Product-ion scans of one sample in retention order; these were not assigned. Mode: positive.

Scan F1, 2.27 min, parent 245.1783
m/z 86.096 height 1.000
m/z 132.103 height 0.358
m/z 133.857 height 0.186
m/z 198.133 height 0.214
m/z 211.150 height 0.195

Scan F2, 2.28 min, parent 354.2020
m/z 103.033 height 0.597
m/z 114.110 height 0.234
m/z 129.104 height 1.000
m/z 133.084 height 0.153
m/z 159.179 height 0.677
m/z 189.120 height 0.597
m/z 204.127 height 0.556
m/z 248.148 height 0.395
m/z 324.195 height 0.387
m/z 326.215 height 0.637
m/z 327.185 height 0.403
m/z 331.951 height 0.951
m/z 340.190 height 0.564
m/z 340.260 height 0.443

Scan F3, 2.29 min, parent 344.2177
m/z 89.061 height 0.064
m/z 116.069 height 0.040
m/z 133.084 height 0.164
m/z 164.061 height 0.024
m/z 171.077 height 0.027
m/z 177.112 height 0.068
m/z 186.113 height 0.026
m/z 187.101 height 0.038
m/z 195.124 height 0.028
m/z 201.120 height 0.027
m/z 214.115 height 0.045
m/z 215.072 height 0.032
m/z 221.142 height 0.069
m/z 238.127 height 0.030
m/z 239.151 height 0.029
m/z 240.152 height 0.031
m/z 265.127 height 0.026
m/z 311.116 height 0.026
m/z 327.093 height 0.026
m/z 327.201 height 1.000
m/z 328.210 height 0.194
m/z 329.204 height 0.050

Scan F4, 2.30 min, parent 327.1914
m/z 89.062 height 0.720
m/z 97.065 height 0.451
m/z 133.096 height 1.000
m/z 177.114 height 0.527
m/z 178.115 height 0.319
m/z 179.140 height 0.088
m/z 194.151 height 0.407
m/z 216.098 height 0.478
m/z 217.107 height 0.643
m/z 221.162 height 0.126
m/z 237.138 height 0.374
m/z 243.141 height 0.517
m/z 266.115 height 0.302
m/z 283.174 height 0.698
m/z 291.154 height 0.593
m/z 307.084 height 0.472
m/z 310.130 height 0.517

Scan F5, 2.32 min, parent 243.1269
m/z 84.044 height 0.070
m/z 86.096 height 0.116
m/z 95.081 height 0.072
m/z 129.067 height 0.078
m/z 132.098 height 0.184
m/z 197.132 height 1.000

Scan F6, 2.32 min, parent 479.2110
m/z 91.055 height 0.247
m/z 103.051 height 0.306
m/z 105.070 height 0.418
m/z 131.086 height 0.265
m/z 143.069 height 0.268
m/z 159.118 height 0.296
m/z 165.059 height 0.326
m/z 169.102 height 0.260
m/z 177.128 height 0.235
m/z 209.120 height 0.227
m/z 221.108 height 0.250
m/z 223.140 height 0.339
m/z 231.144 height 0.240
m/z 263.164 height 0.235
m/z 287.198 height 0.258
m/z 289.136 height 0.260
m/z 315.174 height 1.000
m/z 315.212 height 0.380
m/z 316.181 height 0.275
m/z 321.689 height 0.263
m/z 361.240 height 0.227
m/z 446.278 height 0.332

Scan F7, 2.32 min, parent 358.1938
m/z 103.036 height 0.143
m/z 116.071 height 0.078
m/z 133.085 height 0.220
m/z 134.046 height 0.092
m/z 147.062 height 0.051
m/z 148.070 height 0.097
m/z 191.087 height 0.037
m/z 192.092 height 0.049
m/z 209.141 height 0.089
m/z 215.989 height 0.118
m/z 221.142 height 0.089
m/z 235.120 height 0.076
m/z 239.158 height 0.079
m/z 283.177 height 0.056
m/z 323.157 height 0.070
m/z 324.153 height 0.063
m/z 324.183 height 0.029
m/z 327.168 height 0.075
m/z 327.212 height 0.125
m/z 340.160 height 0.062
m/z 341.179 height 1.000
m/z 342.174 height 0.049

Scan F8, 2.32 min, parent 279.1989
m/z 113.073 height 0.219
m/z 121.066 height 0.226
m/z 131.041 height 0.221
m/z 182.079 height 0.160
m/z 188.107 height 1.000
m/z 215.151 height 0.198
m/z 220.138 height 0.977
m/z 221.129 height 0.229
m/z 224.753 height 0.109
m/z 233.135 height 0.219
m/z 234.134 height 0.163

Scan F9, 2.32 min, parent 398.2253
m/z 115.958 height 0.201
m/z 132.101 height 0.165
m/z 143.113 height 0.145
m/z 144.062 height 0.182
m/z 160.101 height 0.251
m/z 186.047 height 0.171
m/z 186.072 height 0.215
m/z 204.130 height 0.196
m/z 208.056 height 0.173
m/z 216.140 height 0.176
m/z 248.116 height 0.265
m/z 248.145 height 1.000
m/z 263.094 height 0.271
m/z 263.229 height 0.089
m/z 293.181 height 0.176
m/z 312.972 height 0.148
m/z 336.202 height 0.274
m/z 337.213 height 0.134
m/z 353.155 height 0.129
m/z 354.229 height 0.349
m/z 381.125 height 0.137
m/z 396.153 height 0.271

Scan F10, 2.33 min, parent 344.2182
m/z 89.060 height 0.043
m/z 133.086 height 0.147
m/z 177.112 height 0.079
m/z 221.142 height 0.035
m/z 239.148 height 0.022
m/z 283.173 height 0.041
m/z 327.201 height 1.000
m/z 328.204 height 0.170
m/z 329.206 height 0.020

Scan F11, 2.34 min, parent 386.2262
m/z 103.036 height 0.180
m/z 130.089 height 0.167
m/z 133.088 height 0.173
m/z 146.026 height 0.098
m/z 174.111 height 0.200
m/z 175.095 height 0.157
m/z 178.117 height 0.129
m/z 191.093 height 0.094
m/z 199.097 height 0.143
m/z 226.064 height 0.173
m/z 251.088 height 0.194
m/z 253.930 height 0.108
m/z 295.178 height 0.110
m/z 313.210 height 0.126
m/z 324.174 height 0.116
m/z 341.182 height 1.000
m/z 342.190 height 0.124
m/z 349.175 height 0.118
m/z 350.212 height 0.247
m/z 355.002 height 0.137
m/z 368.229 height 0.263
m/z 369.235 height 0.090

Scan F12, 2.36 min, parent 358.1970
m/z 103.039 height 0.175
m/z 121.089 height 0.022
m/z 133.086 height 0.115
m/z 147.043 height 0.038
m/z 147.066 height 0.054
m/z 175.101 height 0.039
m/z 175.115 height 0.031
m/z 177.112 height 0.052
m/z 191.086 height 0.036
m/z 207.124 height 0.021
m/z 221.140 height 0.038
m/z 235.116 height 0.099
m/z 295.180 height 0.039
m/z 296.181 height 0.023
m/z 323.167 height 0.054
m/z 341.182 height 1.000
m/z 342.185 height 0.147
m/z 343.190 height 0.033
m/z 356.220 height 0.024

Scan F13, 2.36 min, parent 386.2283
m/z 103.038 height 0.245
m/z 174.112 height 0.064
m/z 175.093 height 0.118
m/z 191.086 height 0.145
m/z 201.118 height 0.083
m/z 212.142 height 0.107
m/z 235.110 height 0.064
m/z 295.168 height 0.142
m/z 306.189 height 0.076
m/z 323.042 height 0.126
m/z 323.171 height 0.129
m/z 324.177 height 0.087
m/z 326.159 height 0.084
m/z 341.185 height 1.000
m/z 341.253 height 0.092
m/z 342.182 height 0.123
m/z 350.228 height 0.137
m/z 362.132 height 0.071
m/z 362.954 height 0.110
m/z 368.224 height 0.102
m/z 370.234 height 0.088
m/z 384.230 height 0.090

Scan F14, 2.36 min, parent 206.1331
m/z 140.118 height 0.634
m/z 161.131 height 0.557
m/z 165.096 height 0.427
m/z 170.116 height 0.679
m/z 180.218 height 0.252
m/z 188.131 height 1.000

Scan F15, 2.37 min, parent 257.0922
m/z 113.064 height 0.541
m/z 129.062 height 0.534
m/z 131.105 height 0.291
m/z 175.119 height 0.432
m/z 199.107 height 1.000
m/z 199.181 height 0.480
m/z 200.095 height 0.345
m/z 237.973 height 0.135
m/z 241.118 height 0.940

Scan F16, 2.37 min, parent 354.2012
m/z 89.059 height 0.503
m/z 101.055 height 0.275
m/z 163.037 height 0.611
m/z 175.021 height 0.403
m/z 177.066 height 0.698
m/z 187.113 height 0.544
m/z 204.125 height 0.295
m/z 230.112 height 0.430
m/z 283.166 height 0.456
m/z 293.112 height 0.490
m/z 326.224 height 1.000
m/z 327.210 height 0.456
m/z 336.196 height 0.389
m/z 337.097 height 0.322
m/z 337.140 height 0.356

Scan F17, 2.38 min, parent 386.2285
m/z 103.037 height 0.147
m/z 133.083 height 0.223
m/z 139.051 height 0.205
m/z 147.115 height 0.190
m/z 157.092 height 0.181
m/z 159.089 height 0.100
m/z 175.122 height 0.124
m/z 177.108 height 0.350
m/z 193.083 height 0.100
m/z 229.157 height 0.113
m/z 266.153 height 0.157
m/z 323.178 height 0.139
m/z 338.157 height 0.110
m/z 341.119 height 0.112
m/z 341.181 height 1.000
m/z 342.162 height 0.139
m/z 342.194 height 0.098
m/z 343.193 height 0.105
m/z 368.196 height 0.235
m/z 371.159 height 0.144
m/z 371.228 height 0.166
m/z 384.175 height 0.146

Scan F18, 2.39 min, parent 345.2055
m/z 112.084 height 0.795
m/z 113.071 height 0.702
m/z 116.072 height 0.439
m/z 140.068 height 0.439
m/z 178.036 height 0.480
m/z 187.136 height 0.357
m/z 195.124 height 0.386
m/z 215.107 height 0.614
m/z 226.822 height 0.310
m/z 233.135 height 0.568
m/z 240.845 height 0.444
m/z 243.142 height 0.562
m/z 246.105 height 0.649
m/z 253.120 height 0.620
m/z 261.115 height 0.427
m/z 264.159 height 0.328
m/z 264.231 height 0.415
m/z 291.142 height 0.415
m/z 292.169 height 0.444
m/z 327.200 height 1.000
m/z 328.176 height 0.398
m/z 329.236 height 0.661

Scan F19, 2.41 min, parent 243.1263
m/z 84.039 height 0.093
m/z 85.102 height 0.036
m/z 86.094 height 0.221
m/z 97.063 height 0.089
m/z 130.098 height 0.083
m/z 132.102 height 1.000
m/z 175.139 height 0.080
m/z 197.124 height 0.586
m/z 197.157 height 0.103
m/z 225.123 height 0.168

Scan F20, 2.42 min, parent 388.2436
m/z 89.060 height 0.046
m/z 133.085 height 0.124
m/z 177.112 height 0.073
m/z 221.135 height 0.032
m/z 265.168 height 0.025
m/z 371.227 height 1.000
m/z 372.230 height 0.182

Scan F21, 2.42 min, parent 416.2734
m/z 133.085 height 0.245
m/z 147.074 height 0.045
m/z 177.108 height 0.081
m/z 197.969 height 0.055
m/z 201.113 height 0.049
m/z 204.077 height 0.064
m/z 221.138 height 0.081
m/z 222.141 height 0.044
m/z 283.176 height 0.092
m/z 302.108 height 0.059
m/z 303.153 height 0.044
m/z 328.206 height 0.061
m/z 371.226 height 1.000
m/z 372.230 height 0.248
m/z 380.231 height 0.060
m/z 381.209 height 0.060
m/z 390.141 height 0.056
m/z 393.792 height 0.049
m/z 398.238 height 0.268
m/z 398.278 height 0.086
m/z 399.251 height 0.071
m/z 400.177 height 0.044

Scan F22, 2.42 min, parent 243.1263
m/z 84.041 height 0.349
m/z 85.047 height 0.028
m/z 86.095 height 0.224
m/z 95.004 height 0.025
m/z 113.068 height 0.119
m/z 132.080 height 0.177
m/z 132.102 height 1.000
m/z 132.136 height 0.114
m/z 133.106 height 0.178
m/z 139.019 height 0.103
m/z 175.086 height 0.095
m/z 197.129 height 0.926
m/z 197.764 height 0.033
m/z 198.132 height 0.061
m/z 199.175 height 0.108
m/z 208.104 height 0.137
m/z 214.136 height 0.100
m/z 216.143 height 0.119
m/z 225.092 height 0.097
m/z 225.122 height 0.116
m/z 226.187 height 0.101

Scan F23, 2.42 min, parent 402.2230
m/z 87.043 height 0.121
m/z 103.039 height 0.223
m/z 110.070 height 0.064
m/z 133.086 height 0.126
m/z 142.071 height 0.073
m/z 145.049 height 0.055
m/z 174.131 height 0.079
m/z 191.095 height 0.053
m/z 192.121 height 0.051
m/z 197.142 height 0.053
m/z 203.142 height 0.129
m/z 207.119 height 0.072
m/z 211.121 height 0.061
m/z 239.170 height 0.053
m/z 249.181 height 0.051
m/z 261.134 height 0.070
m/z 306.674 height 0.061
m/z 314.216 height 0.089
m/z 367.196 height 0.064
m/z 380.200 height 0.068
m/z 385.207 height 1.000
m/z 386.212 height 0.132

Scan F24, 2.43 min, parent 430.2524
m/z 133.088 height 0.177
m/z 146.087 height 0.254
m/z 174.071 height 0.218
m/z 192.099 height 0.213
m/z 218.130 height 0.210
m/z 221.134 height 0.215
m/z 222.043 height 0.261
m/z 226.099 height 0.208
m/z 228.117 height 0.933
m/z 287.082 height 0.237
m/z 316.905 height 0.222
m/z 384.228 height 0.342
m/z 385.209 height 0.727
m/z 385.325 height 0.196
m/z 386.227 height 0.318
m/z 390.189 height 0.182
m/z 394.209 height 0.189
m/z 395.209 height 0.189
m/z 412.227 height 1.000
m/z 413.228 height 0.234
m/z 414.236 height 0.201
m/z 428.254 height 0.304

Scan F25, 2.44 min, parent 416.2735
m/z 89.058 height 0.050
m/z 102.057 height 0.055
m/z 133.087 height 0.287
m/z 177.052 height 0.049
m/z 177.104 height 0.065
m/z 177.138 height 0.039
m/z 221.129 height 0.040
m/z 226.112 height 0.052
m/z 227.106 height 0.049
m/z 228.119 height 0.099
m/z 235.117 height 0.054
m/z 263.164 height 0.055
m/z 265.164 height 0.059
m/z 362.168 height 0.072
m/z 371.228 height 1.000
m/z 372.234 height 0.190
m/z 375.127 height 0.044
m/z 379.038 height 0.039
m/z 382.242 height 0.039
m/z 398.239 height 0.261
m/z 399.187 height 0.070
m/z 399.238 height 0.042

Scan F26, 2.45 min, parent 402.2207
m/z 99.044 height 0.112
m/z 103.042 height 0.125
m/z 130.089 height 0.109
m/z 133.079 height 0.232
m/z 170.041 height 0.098
m/z 177.116 height 0.136
m/z 183.106 height 0.088
m/z 188.124 height 0.102
m/z 224.109 height 0.103
m/z 230.127 height 0.095
m/z 235.115 height 0.145
m/z 251.144 height 0.112
m/z 265.168 height 0.127
m/z 287.159 height 0.085
m/z 314.206 height 0.108
m/z 323.220 height 0.099
m/z 325.145 height 0.099
m/z 358.222 height 0.136
m/z 367.196 height 0.094
m/z 371.143 height 0.120
m/z 385.207 height 1.000
m/z 386.203 height 0.126

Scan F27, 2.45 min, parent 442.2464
m/z 115.085 height 0.198
m/z 116.063 height 0.275
m/z 144.064 height 0.203
m/z 161.099 height 0.228
m/z 204.121 height 1.000
m/z 235.108 height 0.201
m/z 263.073 height 0.228
m/z 281.137 height 0.253
m/z 290.113 height 0.352
m/z 292.173 height 0.673
m/z 308.209 height 0.217
m/z 331.207 height 0.198
m/z 398.235 height 0.514
m/z 399.164 height 0.198
m/z 400.068 height 0.203
m/z 400.865 height 0.225
m/z 414.278 height 0.451
m/z 418.216 height 0.195
m/z 419.015 height 0.269
m/z 426.261 height 0.264
m/z 428.248 height 0.239
m/z 439.842 height 0.223

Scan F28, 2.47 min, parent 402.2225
m/z 103.037 height 0.103
m/z 105.034 height 0.065
m/z 117.076 height 0.065
m/z 120.078 height 0.086
m/z 177.112 height 0.112
m/z 201.126 height 0.066
m/z 213.047 height 0.092
m/z 217.109 height 0.061
m/z 229.157 height 0.081
m/z 231.151 height 0.074
m/z 270.859 height 0.075
m/z 279.156 height 0.093
m/z 287.148 height 0.079
m/z 294.137 height 0.062
m/z 342.194 height 0.065
m/z 357.047 height 0.075
m/z 363.192 height 0.077
m/z 366.210 height 0.070
m/z 382.169 height 0.094
m/z 385.204 height 1.000
m/z 386.203 height 0.244
m/z 402.226 height 0.143

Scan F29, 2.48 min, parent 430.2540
m/z 117.960 height 0.263
m/z 120.087 height 0.224
m/z 167.116 height 0.286
m/z 174.110 height 0.811
m/z 187.144 height 0.286
m/z 218.135 height 0.953
m/z 228.118 height 0.610
m/z 239.107 height 0.255
m/z 252.054 height 0.286
m/z 300.182 height 0.216
m/z 306.191 height 0.286
m/z 308.191 height 0.251
m/z 339.209 height 0.278
m/z 350.218 height 0.591
m/z 351.217 height 0.367
m/z 352.243 height 0.247
m/z 383.236 height 0.220
m/z 385.204 height 0.456
m/z 394.170 height 0.232
m/z 394.256 height 0.517
m/z 395.200 height 0.266
m/z 412.251 height 1.000

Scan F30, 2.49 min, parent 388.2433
m/z 89.059 height 0.039
m/z 133.086 height 0.164
m/z 177.112 height 0.087
m/z 221.137 height 0.026
m/z 283.174 height 0.029
m/z 371.227 height 1.000
m/z 372.230 height 0.123
m/z 373.237 height 0.022

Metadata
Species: Homo sapiens
Acquired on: maXis
Preparation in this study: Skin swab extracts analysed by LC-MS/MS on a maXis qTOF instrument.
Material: skin swab extract
Study: skin swabs
MassIVE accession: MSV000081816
